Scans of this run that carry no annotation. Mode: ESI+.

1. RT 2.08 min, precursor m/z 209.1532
107.0858 44
109.0650 39
123.0804 100
125.0961 38
133.1011 80
139.1116 42
151.1115 85
173.1321 42
191.1426 41
209.1533 66

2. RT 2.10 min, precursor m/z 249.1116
129.0696 6
131.0855 10
157.0646 6
159.0802 22
161.0958 13
187.0750 21
189.0906 13
204.0776 10
231.1013 10
249.1114 100

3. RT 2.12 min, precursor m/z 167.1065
105.0337 100
107.0857 58
109.0649 32
121.1012 31
123.0803 8
125.0961 12
131.0854 10
149.0595 10
149.0959 57
167.1064 66

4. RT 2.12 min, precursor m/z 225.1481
107.0857 25
111.0806 24
119.0855 29
121.1012 31
123.0804 53
125.0960 25
137.0960 24
149.0959 55
189.1270 27
207.1376 100

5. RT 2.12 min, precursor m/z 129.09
111.0442 5
111.0806 100
129.0910 69

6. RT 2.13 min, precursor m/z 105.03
103.0545 2
105.0338 100

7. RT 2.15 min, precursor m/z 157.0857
111.0806 100
121.0648 20
129.0908 11
139.0752 21
139.1115 8
157.0851 22

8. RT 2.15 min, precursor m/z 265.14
161.0957 1
173.0596 2
187.1111 2
189.0905 3
205.1225 2
207.0990 34
229.1219 2
242.0560 4
247.1314 2
265.1404 100

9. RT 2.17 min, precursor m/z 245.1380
107.0857 19
121.1014 6
125.0961 100
135.0805 8
153.0910 8
171.1012 19
189.1119 67
199.0444 5
227.1274 25
245.1377 44

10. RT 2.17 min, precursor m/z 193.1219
105.0701 82
119.0856 50
133.0645 48
133.1012 71
135.0806 34
147.1165 100
161.0594 58
169.9733 36
175.1112 70
193.1217 70

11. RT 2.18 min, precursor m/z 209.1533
107.0858 32
109.0650 28
109.1014 38
121.1012 30
123.0805 100
125.0961 33
133.1011 66
151.1116 81
153.0907 31
209.1533 37

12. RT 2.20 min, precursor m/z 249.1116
131.0855 9
159.0802 22
161.0958 13
175.0965 7
187.0751 23
189.0907 13
204.0778 10
213.1113 8
231.1016 10
249.1112 100

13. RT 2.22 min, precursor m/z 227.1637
109.1014 89
121.0284 39
123.0804 100
125.0960 35
127.1117 36
133.1010 36
151.1115 86
173.1322 26
191.1427 29
209.1534 48

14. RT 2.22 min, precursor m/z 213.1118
107.0857 9
111.0806 18
121.1013 15
131.0854 9
149.0960 12
157.0857 18
167.1063 10
175.0963 22
195.1013 10
213.1117 100

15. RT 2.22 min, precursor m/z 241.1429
107.0857 100
123.0805 68
125.0961 86
163.1115 57
181.1221 48
194.9433 71
205.1219 74
217.9590 52
223.1320 73
241.1409 79

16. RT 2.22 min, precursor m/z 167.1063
105.0337 100
107.0858 24
109.0650 9
121.1012 25
123.0807 4
125.0962 6
131.0854 8
149.0598 5
149.0959 20
167.1063 22

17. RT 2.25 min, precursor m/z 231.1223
107.0858 19
111.0806 85
121.1013 64
139.0752 19
149.0959 31
157.0858 86
167.1066 37
175.0961 100
213.1115 65
231.1206 58

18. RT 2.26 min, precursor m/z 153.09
107.0857 99
109.0648 23
109.1014 38
111.0442 21
111.0806 63
121.0285 18
125.0960 47
135.0803 74
135.1167 45
153.0907 100

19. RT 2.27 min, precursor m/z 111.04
111.0442 44
111.0807 100

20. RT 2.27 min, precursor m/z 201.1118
109.1013 44
113.0963 39
119.0856 84
123.0805 25
137.0959 100
141.0906 28
155.1065 21
165.0913 17
173.0707 18
201.1115 27

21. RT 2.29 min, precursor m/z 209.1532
107.0857 22
109.0649 20
109.1013 20
121.1012 21
123.0805 100
133.1011 49
149.1323 24
151.1116 79
173.1322 20
209.1532 39

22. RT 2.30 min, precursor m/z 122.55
100.0248 7
105.0338 30
105.0700 8
107.0496 4
108.0571 6
116.9663 100
117.9663 46

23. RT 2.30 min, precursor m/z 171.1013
101.0963 6
107.0857 72
109.0649 5
111.0806 10
117.0699 4
125.0961 100
135.0804 11
150.0615 5
153.0906 9
171.0999 7

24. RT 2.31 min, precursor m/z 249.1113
131.0854 11
157.0645 6
159.0802 24
161.0958 10
171.0800 5
187.0751 24
189.0906 13
204.0776 11
231.1013 9
249.1114 100

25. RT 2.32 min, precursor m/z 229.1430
107.0494 27
109.1014 100
111.0443 42
125.0960 88
135.0440 19
153.0544 27
167.0701 20
193.1217 30
200.9177 24
229.1413 61

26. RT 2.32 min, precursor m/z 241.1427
107.0857 97
121.1012 12
123.0804 13
125.0961 100
143.1064 14
194.9435 23
205.1221 12
217.9588 15
223.1319 12
241.1408 12

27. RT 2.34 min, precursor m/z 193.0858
105.0701 44
133.0648 49
133.1011 41
135.0804 22
135.1167 16
147.1167 21
161.0595 100
165.1272 23
175.1112 17
193.0859 27

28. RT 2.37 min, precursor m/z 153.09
107.0858 100
109.0649 17
109.1015 26
111.0443 22
111.0806 65
117.0701 19
125.0961 59
135.0803 94
135.1166 31
153.0908 98

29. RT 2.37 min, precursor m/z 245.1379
107.0858 19
121.1013 6
125.0961 100
135.0804 10
153.0910 7
171.1014 20
189.1119 67
227.0588 8
227.1272 27
245.1379 39

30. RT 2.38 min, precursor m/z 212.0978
105.0337 26
106.0371 38
110.1047 4
125.0597 4
136.1200 5
149.0596 21
150.0629 100
194.1265 9
212.0977 10

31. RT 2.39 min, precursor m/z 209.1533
107.0858 29
109.0651 32
109.1014 23
121.1013 29
123.0805 100
133.1010 61
151.1116 94
163.1115 24
191.1429 24
209.1533 41

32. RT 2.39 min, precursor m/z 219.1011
105.0337 47
131.0853 22
159.0802 30
163.0276 20
174.0674 23
175.0753 25
189.0907 74
195.9431 17
201.0907 29
219.1010 100

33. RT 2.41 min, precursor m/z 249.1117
129.0698 6
131.0854 10
157.0646 6
159.0802 27
161.0958 9
187.0751 26
189.0907 14
204.0778 12
231.1011 11
249.1118 100

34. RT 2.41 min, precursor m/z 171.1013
101.0963 5
107.0858 73
111.0805 9
117.0698 5
125.0961 100
135.0801 11
171.1003 4

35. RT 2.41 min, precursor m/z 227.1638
109.1014 100
123.0805 52
125.0961 38
127.1117 37
133.1011 23
149.1323 20
151.1116 75
173.1320 20
191.1428 27
209.1534 44

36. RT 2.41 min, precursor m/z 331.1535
137.0596 66
151.0752 100
163.0751 45
189.0908 42
227.1063 50
253.0855 20
253.1217 25
255.1011 48
285.1118 29
287.1272 18

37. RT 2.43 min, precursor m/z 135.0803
105.0701 14
107.0496 8
107.0858 100
109.0650 5
115.0544 4
117.0701 17
119.0855 5
135.0804 94

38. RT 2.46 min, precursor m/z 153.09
107.0857 100
109.0650 28
109.1013 26
111.0806 72
117.0700 19
121.0284 56
125.0961 66
135.0803 76
135.1167 28
153.0908 91

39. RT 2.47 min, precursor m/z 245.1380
107.0858 19
121.1013 8
125.0961 100
135.0802 8
153.0908 7
171.1013 21
189.1119 61
227.0581 7
227.1272 27
245.1377 42

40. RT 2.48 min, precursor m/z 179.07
105.0338 65
105.0700 17
119.0492 26
119.0855 9
133.0647 21
133.1011 18
147.0439 100
161.0595 65
161.0957 9
179.0702 88

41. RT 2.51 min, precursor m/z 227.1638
109.1014 100
123.0805 32
125.0962 16
127.1117 29
133.1011 15
149.1323 15
151.1116 60
169.1221 13
191.1428 18
209.1534 28

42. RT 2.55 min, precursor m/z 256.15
105.0338 100
106.0371 15
143.0357 57
149.0596 21
152.0411 11
163.0276 50
171.0487 9
181.0381 10
227.0588 19
245.0694 59

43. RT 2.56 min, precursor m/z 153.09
107.0858 100
109.0650 17
109.1015 27
111.0444 10
111.0806 77
117.0699 16
125.0961 70
135.0804 79
135.1167 28
153.0908 96

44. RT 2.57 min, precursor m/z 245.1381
107.0858 17
109.1015 4
125.0961 100
135.0805 9
143.1067 6
153.0909 8
171.1013 30
189.1119 56
227.1273 24
245.1378 36

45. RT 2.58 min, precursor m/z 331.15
137.0596 62
149.0594 19
151.0752 100
163.0751 36
189.0907 39
227.1062 52
253.0856 19
253.1218 27
255.1012 45
285.1111 28

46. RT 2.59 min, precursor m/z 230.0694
105.0338 100
145.0168 7
149.0596 16
163.0275 29
179.0013 10
181.0379 6
197.0119 34
207.0538 13
215.0223 12

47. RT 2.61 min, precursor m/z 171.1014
101.0965 4
107.0858 66
111.0806 10
117.0702 5
125.0961 100
135.0808 10
153.0906 6

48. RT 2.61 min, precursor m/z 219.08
105.0337 100
143.0357 10
145.0169 10
149.0596 13
159.0802 8
163.0275 47
181.0381 8
189.0907 21
197.0116 7
201.0909 9

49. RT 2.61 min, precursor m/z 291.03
105.0337 27
116.9662 5
220.9920 42
247.0076 100
261.0231 11
268.0536 7
273.0231 53
291.0338 50

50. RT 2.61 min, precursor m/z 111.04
111.0442 59
111.0806 100
111.1077 3

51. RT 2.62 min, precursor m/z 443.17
105.0337 12
149.0596 52
187.0078 9
233.0780 100
247.0076 19
273.0232 63
291.0337 61
339.0905 4

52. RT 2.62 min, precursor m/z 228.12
105.0337 27
125.0960 8
126.0994 11
149.0595 100
190.1152 4

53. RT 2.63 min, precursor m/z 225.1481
107.0856 4
119.0855 4
127.0753 5
137.0959 23
147.1165 5
149.0959 15
165.1271 8
189.1270 11
207.1376 100
225.1465 8

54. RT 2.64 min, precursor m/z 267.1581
121.1012 9
149.0958 12
167.1063 14
189.1271 11
191.1063 17
207.1375 10
209.1169 100
231.1376 13
249.1483 26
267.1568 52

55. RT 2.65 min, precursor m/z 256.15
105.0337 100
143.0357 50
145.0169 11
149.0596 13
152.0413 13
163.0275 56
181.0379 9
197.0119 9
227.0581 17
245.0691 44

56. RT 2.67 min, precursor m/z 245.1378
107.0858 18
125.0961 100
135.0804 10
143.1062 5
153.0907 8
171.1013 41
189.1119 45
227.1273 26
245.1378 37

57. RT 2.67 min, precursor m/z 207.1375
107.0858 7
119.0855 8
147.1167 10
149.0959 36
161.0959 7
163.0751 16
165.1270 12
189.0907 7
189.1268 14
207.1377 100

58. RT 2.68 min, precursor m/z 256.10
105.0338 100
143.0358 50
145.0170 12
149.0597 14
152.0409 13
163.0275 53
181.0381 9
197.0115 8
227.0584 15
245.0690 45

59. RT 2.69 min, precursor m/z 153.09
107.0858 100
109.0650 18
109.1013 22
111.0442 12
111.0806 88
117.0700 25
125.0961 81
135.0804 69
135.1167 31
153.0908 97

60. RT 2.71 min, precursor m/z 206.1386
107.0858 9
125.0961 57
135.0805 6
143.1063 4
153.0910 6
171.1012 33
189.1118 100

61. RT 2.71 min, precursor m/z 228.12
105.0337 27
125.0961 9
149.0595 100
189.1116 4

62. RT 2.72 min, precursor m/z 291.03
105.0336 27
163.1114 5
220.9921 39
247.0076 100
250.0427 16
261.0239 12
263.1049 7
268.0534 28
273.0227 52
291.0336 48

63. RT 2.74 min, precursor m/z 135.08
105.0700 5
107.0494 4
107.0858 36
109.0650 2
115.0542 3
117.0700 14
135.0804 100

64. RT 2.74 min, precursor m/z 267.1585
123.0805 16
149.0959 16
167.1065 21
189.1270 20
191.1063 26
207.1376 20
209.1169 100
231.1376 20
249.1478 39
267.1566 30

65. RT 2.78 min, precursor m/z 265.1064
117.0699 9
145.0646 37
173.0595 100
190.0621 24
203.0699 16
205.0856 53
217.0855 51

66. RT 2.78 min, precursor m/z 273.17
105.0337 8
116.9660 2
147.0438 4
153.0179 9
171.0284 4
220.9920 11
229.0452 1
247.0075 15
261.0229 2
273.1666 100

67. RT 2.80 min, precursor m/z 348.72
102.0678 34
111.0730 4
124.0807 14
133.0858 100
177.1117 16

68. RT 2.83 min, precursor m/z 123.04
105.0337 100

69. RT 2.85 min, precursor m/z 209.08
109.0650 59
109.1013 39
121.1012 41
133.1011 38
135.1167 40
145.1010 93
149.0596 42
153.0907 40
163.1115 93
191.1063 100

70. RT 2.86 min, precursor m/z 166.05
100.9912 8
105.0338 100
106.0370 4
119.0016 14
142.9666 4
142.9787 6
145.0169 13
163.0275 60

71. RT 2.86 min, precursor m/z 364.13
107.0494 100
158.9962 29
176.0414 5
177.0068 9
178.0641 9
185.0463 37
259.0906 11
267.0533 7
268.0955 19
291.0898 40

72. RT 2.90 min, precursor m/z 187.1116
107.0492 5
109.1013 2
123.1168 14
133.0647 9
133.1011 5
145.0646 36
146.0724 3
159.0801 6
159.1163 3
187.1114 100

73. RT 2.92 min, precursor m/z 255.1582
105.0336 16
121.0283 17
123.0805 12
141.0907 29
149.0595 59
151.0752 14
169.0856 100
179.0698 11
209.1533 12
219.1375 8

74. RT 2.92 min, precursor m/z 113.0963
113.0235 10
113.0598 100
113.0961 53

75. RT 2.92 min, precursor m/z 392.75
102.0678 26
124.0807 12
133.0858 69
149.0231 100
150.0265 50
167.0335 6
177.1119 12

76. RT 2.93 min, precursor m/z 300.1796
101.0599 10
107.0493 11
137.0959 14
165.0905 9
183.1013 16
205.1221 22
223.1324 74
247.1322 53
265.1429 100
283.1535 15

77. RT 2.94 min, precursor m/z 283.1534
101.0600 33
107.0493 51
163.1113 31
165.0907 30
183.1013 50
205.1220 67
223.1325 90
247.1324 69
265.1427 100
283.1508 73

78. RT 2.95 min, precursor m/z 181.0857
105.0338 100
121.1012 5
123.0441 38
135.0804 7
163.0752 8
163.1113 4
171.0649 8
181.0849 12

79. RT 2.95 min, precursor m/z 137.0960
107.0856 3
109.0650 12
109.1014 43
119.0857 32
122.0360 6
137.0959 100

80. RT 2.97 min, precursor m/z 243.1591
109.1014 18
111.0806 18
123.1168 100
133.1011 57
139.0750 13
151.1115 16
165.1271 23
187.1325 28
207.1376 21
243.1579 19

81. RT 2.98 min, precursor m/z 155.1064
109.1014 100
111.0807 5
113.0600 8
113.9638 26
119.0856 17
127.1117 27
131.9744 5
137.0959 33
140.0467 7
155.1065 26

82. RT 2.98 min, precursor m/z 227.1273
111.0442 52
121.0284 51
121.1011 31
135.1167 54
145.1009 30
153.1271 40
163.1115 100
181.1220 56
191.1063 26
227.1272 45

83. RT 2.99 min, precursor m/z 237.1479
107.0859 33
109.0650 35
127.1115 31
139.0751 65
149.0959 25
151.0751 41
151.1117 30
159.1166 40
219.1376 75
237.1467 100

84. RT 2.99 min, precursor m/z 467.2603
102.0681 3
121.0284 14
133.0856 11
139.0386 3
185.0805 3
251.1246 3
351.1768 7
409.2234 4
449.2567 9
467.2664 100

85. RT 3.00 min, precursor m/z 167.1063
107.0858 64
109.0650 49
121.1012 100
123.0805 13
125.0959 12
131.0854 32
149.0594 11
149.0959 67
149.1322 13
167.1064 100

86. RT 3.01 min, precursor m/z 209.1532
107.0857 80
109.1014 86
111.0442 83
111.0806 63
133.1011 88
135.1167 82
145.1010 68
151.1115 59
153.0908 96
163.1114 100

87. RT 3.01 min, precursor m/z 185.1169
107.0858 13
111.1170 12
121.1012 100
125.0599 8
131.0855 10
139.1116 43
149.0960 8
153.0544 22
167.1067 8
185.1158 8

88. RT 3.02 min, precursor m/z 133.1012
105.0701 75
131.0852 7
133.1011 100

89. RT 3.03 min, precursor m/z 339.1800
109.0650 11
111.0806 9
123.0807 13
125.0964 14
149.0959 9
153.0902 12
165.0905 9
303.1588 9
321.1690 10
339.1771 100

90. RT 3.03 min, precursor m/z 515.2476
103.0393 14
107.0857 16
127.0389 20
133.1011 99
135.0804 7
137.0959 47
145.0493 12
149.1324 11
173.1322 7
191.1428 100

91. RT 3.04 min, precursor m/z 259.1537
107.0858 6
111.1169 8
121.1012 65
125.0960 6
131.0854 6
139.1116 100
149.0958 10
185.1171 12
203.1275 65
259.1525 31

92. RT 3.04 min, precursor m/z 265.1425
109.0651 25
123.0804 25
161.0960 32
165.0909 62
173.0590 25
187.1116 28
197.0118 33
205.1218 39
247.1330 34
265.1419 100

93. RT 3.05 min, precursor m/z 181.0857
105.0337 100
107.0854 8
121.1012 15
123.0440 80
135.0803 23
135.1164 9
139.9817 11
163.0751 17
163.1114 10
181.0855 14

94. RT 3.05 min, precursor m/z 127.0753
109.0650 50
109.1013 89
127.0753 100

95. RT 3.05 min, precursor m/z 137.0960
107.0859 3
109.0650 12
109.1014 48
117.0702 3
119.0856 34
137.0959 100

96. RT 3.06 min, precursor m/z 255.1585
105.0337 14
121.0284 9
123.0804 11
141.0908 25
149.0595 61
151.0751 9
169.0856 100
179.0702 7
209.1533 12
255.1555 4

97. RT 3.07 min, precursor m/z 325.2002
107.0857 15
109.0648 17
123.0805 23
135.0802 15
163.1118 13
205.1219 21
209.1152 20
289.1794 26
307.1889 15
325.1979 100

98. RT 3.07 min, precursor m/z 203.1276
107.0856 7
111.1171 9
121.1013 69
131.0856 4
139.1115 100
149.0957 9
161.0957 4
185.1171 8
203.1272 40

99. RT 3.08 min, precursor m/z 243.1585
107.0858 40
109.0650 33
109.1014 34
123.0805 35
123.1169 48
133.1012 100
139.1116 42
165.1272 34
173.1323 50
209.1540 38

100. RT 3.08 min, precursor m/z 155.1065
101.0602 8
107.0855 5
109.1014 100
113.0599 16
113.9638 15
119.0855 29
127.1117 22
137.0959 37
155.1064 27

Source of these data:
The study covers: Homo sapiens, Felis catus
Acquired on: qExactive
Preparation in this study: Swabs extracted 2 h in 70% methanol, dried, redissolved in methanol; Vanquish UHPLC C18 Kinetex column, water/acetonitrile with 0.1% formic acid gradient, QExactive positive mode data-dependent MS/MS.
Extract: 70% methanol swab extract
Method: C18 reversed phase, positive mode, QExactive, data-dependent MS/MS
Project: Fermentation Festival Samples GNPS
